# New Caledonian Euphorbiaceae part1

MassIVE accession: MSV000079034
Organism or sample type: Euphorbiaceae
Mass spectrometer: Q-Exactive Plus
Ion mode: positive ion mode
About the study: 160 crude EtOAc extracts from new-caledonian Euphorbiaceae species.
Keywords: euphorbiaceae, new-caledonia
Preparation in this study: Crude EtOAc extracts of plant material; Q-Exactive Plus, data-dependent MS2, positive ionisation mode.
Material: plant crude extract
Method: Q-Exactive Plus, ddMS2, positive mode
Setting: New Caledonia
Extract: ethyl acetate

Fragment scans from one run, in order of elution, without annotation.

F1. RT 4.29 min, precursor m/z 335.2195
335.2188 999
274.9374 17
272.3284 18
227.9640 16
219.8163 15
101.1304 16
95.0859 27
81.0703 32
67.0549 22

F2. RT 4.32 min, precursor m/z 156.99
133.9746 234
133.9502 23
131.9742 21
126.9553 43
125.0025 828
115.9642 999
114.9658 25
113.9637 42
110.0714 31
107.0493 21
106.9922 498
102.0915 26
97.0079 228
92.9484 104
78.9975 76
74.9380 302
72.9377 35
53.9397 31

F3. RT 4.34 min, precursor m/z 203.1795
203.1792 999
175.1485 108
161.1321 226
147.1166 705
133.1010 289
123.1168 79
121.1013 192
119.0855 281
109.1013 451
107.0857 332
105.0700 279
95.0858 501
93.0702 138
91.0543 55
84.9601 117
81.0703 291
69.0703 65
67.0547 55

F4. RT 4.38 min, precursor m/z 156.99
144.9660 18
142.0776 21
133.9745 234
133.9501 20
126.9553 40
125.0025 718
115.9641 999
114.9656 26
113.9636 31
110.0713 40
106.9921 475
102.0917 24
97.0078 228
92.9484 104
78.9974 77
74.9380 308
72.9376 31
53.9398 26

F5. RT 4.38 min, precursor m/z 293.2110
163.1117 474
149.0960 896
145.1010 355
137.0961 553
133.1013 364
119.0855 362
109.1014 375
107.0856 634
107.0493 450
105.0702 401
95.0859 431
95.0494 999
93.0702 436
91.0544 362
81.0703 580
79.0546 407
67.0548 524
55.0549 506

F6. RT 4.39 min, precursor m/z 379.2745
363.2506 219
362.2474 999
224.1069 99
203.1792 436
198.0911 205
189.1634 104
174.0912 411
172.0755 199
160.0755 300
147.1167 163
146.0597 115
121.1014 96
119.0857 230
109.1014 272
107.0857 91
95.0857 158
81.0702 110
67.0547 139

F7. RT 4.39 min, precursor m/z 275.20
275.2001 999
173.1322 325
159.1164 293
149.0957 471
147.1167 735
145.1010 333
133.1012 732
131.0853 337
119.0855 710
107.0857 373
107.0493 474
105.0701 743
93.0701 474
91.0546 413
81.0703 341
79.0546 379
67.0548 449
55.0549 407

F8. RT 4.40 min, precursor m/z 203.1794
203.1792 999
175.1480 148
161.1323 257
147.1166 745
135.1168 67
133.1011 363
123.1166 102
121.1012 232
119.0856 272
109.1013 527
107.0857 392
105.0701 249
95.0858 592
93.0701 158
84.9601 145
81.0703 296
69.0704 80
67.0548 79

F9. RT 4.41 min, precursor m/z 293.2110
163.1117 390
149.0959 884
137.0960 466
133.1012 279
121.1012 280
119.0856 317
109.1014 324
107.0857 557
107.0493 548
105.0701 361
97.1014 338
95.0858 358
95.0494 999
93.0702 452
81.0703 480
79.0546 487
67.0548 604
55.0549 654

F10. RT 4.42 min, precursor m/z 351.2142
351.2139 999
319.1842 50
194.8662 41
171.1195 58
161.1322 40
133.1036 55
109.1014 44
107.0860 64
99.0803 48
81.0702 47
79.0545 51
71.0860 52
69.0704 49
67.0549 88
67.0099 37

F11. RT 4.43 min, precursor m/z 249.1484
185.1320 42
161.0958 27
151.0754 35
138.0628 62
137.0596 999
135.0803 45
125.0596 37
119.0857 32
111.0442 78
109.0649 65
107.0857 146
105.0700 25
95.0858 36
93.0703 31
83.0496 28
81.0703 125
79.0547 80
55.0549 27

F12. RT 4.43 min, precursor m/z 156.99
142.0777 21
133.9745 230
133.9507 21
126.9555 33
125.0025 745
116.9607 18
115.9642 999
114.9650 30
113.9638 30
110.0713 37
106.9922 505
102.0914 25
97.0079 216
92.9484 103
78.9975 81
74.9380 318
72.9376 33
53.9398 28

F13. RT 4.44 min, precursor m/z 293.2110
293.2113 335
163.1115 369
151.1116 481
149.0958 633
137.0957 363
121.1011 312
119.0856 412
109.1014 335
107.0856 473
105.0702 336
95.0859 415
95.0495 999
93.0701 372
81.0703 518
79.0547 393
69.0705 410
67.0548 509
55.0549 394

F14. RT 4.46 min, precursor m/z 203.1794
203.1792 999
175.1480 87
161.1324 359
147.1167 930
133.1011 535
123.1169 144
121.1012 224
119.0856 556
109.1014 489
107.0857 225
105.0701 540
95.0858 491
93.0703 90
91.0545 77
83.0859 76
81.0704 216
69.0705 159
55.0548 72

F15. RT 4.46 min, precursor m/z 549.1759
488.1414 137
487.1386 584
473.1190 116
472.1150 409
459.1019 180
458.0932 232
457.0915 999
455.1096 82
454.1053 206
444.0693 150
443.1214 201
443.0661 711
441.0949 79
440.0877 74
439.0808 85
429.0977 195
427.0721 138
415.0800 116

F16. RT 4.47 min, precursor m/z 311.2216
293.2126 101
237.1115 252
210.1207 91
209.1169 999
155.1067 106
153.0545 84
151.1114 131
139.1116 241
119.0856 84
109.1013 265
99.0806 144
98.0967 181
95.0858 208
93.0700 131
81.0702 88
71.0861 236
67.0548 193
57.0704 119

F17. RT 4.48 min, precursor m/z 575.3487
575.3484 674
248.1258 109
247.1226 999
125.0958 17
99.0807 15
81.0703 26
71.0860 28
67.0548 12
64.9175 56
64.9146 10

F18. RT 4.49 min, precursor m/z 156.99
133.9746 221
133.9509 15
126.9556 32
125.0026 681
116.9717 16
115.9642 999
114.9658 21
113.9637 31
110.0716 34
106.9922 431
102.0916 25
97.0079 199
92.9484 98
78.9975 70
74.9381 292
73.9381 14
72.9376 24
53.9398 24

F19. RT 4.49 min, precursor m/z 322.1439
322.1435 999
308.1228 6
307.1195 55
304.1325 21
293.1003 24
292.0964 161
171.1378 12
134.0596 6

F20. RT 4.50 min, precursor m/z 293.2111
177.1273 389
163.1114 478
161.0959 342
151.1116 999
133.1011 276
107.0493 455
99.0807 420
95.0858 370
95.0494 411
93.0701 344
91.0546 218
83.0859 300
81.0703 361
79.0547 273
71.0860 681
69.0704 303
67.0548 334
55.0549 235

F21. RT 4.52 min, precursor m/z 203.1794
203.1793 984
175.1479 82
161.1324 286
148.1200 88
147.1167 999
133.1011 517
123.1169 98
121.1012 215
119.0856 407
109.1013 394
107.0858 242
105.0701 400
95.0858 439
93.0702 93
91.0546 95
84.9601 83
81.0703 244
69.0704 140

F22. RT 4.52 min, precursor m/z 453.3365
219.1742 285
215.1793 371
213.1636 352
201.1636 999
189.1636 851
187.1479 542
175.1482 312
161.1323 303
159.1166 465
145.1011 447
135.1167 315
133.1011 455
121.1012 493
119.0856 568
109.1013 401
107.0857 542
105.0701 310
95.0858 595

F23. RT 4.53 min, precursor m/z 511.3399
511.3401 999
468.3552 87
467.3494 385
321.1273 10
230.2633 16
153.0193 10

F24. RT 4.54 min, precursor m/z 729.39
729.3854 999
711.3773 110
710.3730 203
701.3898 277
700.3869 528
686.3616 47
685.3599 435
684.3564 827
683.3562 78
682.3787 56
666.3464 46
657.3641 143
656.3608 353
628.3294 47
602.3251 59
601.3176 92
599.3402 95
557.2941 49

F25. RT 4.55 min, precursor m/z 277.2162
277.2159 337
149.1324 276
147.1170 180
135.1167 591
133.1011 205
121.1013 679
119.0856 202
109.1013 273
107.0857 552
105.0701 203
95.0858 425
93.0702 999
83.0860 228
81.0704 545
79.0547 439
69.0705 316
67.0549 354
55.0549 253

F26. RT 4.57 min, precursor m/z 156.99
133.9746 226
126.9555 32
125.0025 682
116.9717 16
116.9605 17
115.9642 999
114.9657 23
113.9638 25
110.0714 32
106.9922 456
102.0916 17
97.0079 203
92.9484 94
78.9975 66
74.9380 284
73.0289 44
72.9376 31
53.9397 26

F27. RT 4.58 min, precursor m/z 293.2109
293.2122 241
275.1619 219
177.1272 200
163.1116 266
151.1117 999
149.0961 220
147.1172 193
121.1012 203
107.0858 331
105.0702 200
95.0858 440
95.0495 643
93.0702 198
83.0859 247
81.0704 316
79.0548 216
71.0860 240
67.0548 274

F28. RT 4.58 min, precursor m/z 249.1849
249.1849 95
226.9544 74
203.9380 59
147.1168 124
135.1166 134
133.1012 132
131.0851 69
121.1013 482
119.0856 106
107.0857 295
105.0699 70
97.0648 84
95.0859 118
93.0702 999
91.0546 185
81.0703 186
79.0546 271
67.0548 271

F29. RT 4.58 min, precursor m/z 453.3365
219.1740 356
215.1791 363
213.1637 345
201.1635 999
189.1637 760
187.1478 605
175.1483 437
173.1322 342
159.1167 515
147.1167 378
145.1011 398
133.1012 594
121.1013 556
119.0856 675
109.1013 553
107.0857 697
95.0859 709
81.0702 341

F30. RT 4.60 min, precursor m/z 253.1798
213.0423 214
177.1270 556
159.1165 320
153.0906 367
145.0154 168
133.1010 418
127.0752 198
119.0857 188
111.0809 197
109.0647 287
107.0858 659
99.0807 999
99.0444 964
95.0857 199
93.0701 419
81.0702 279
71.0497 223
69.0704 212
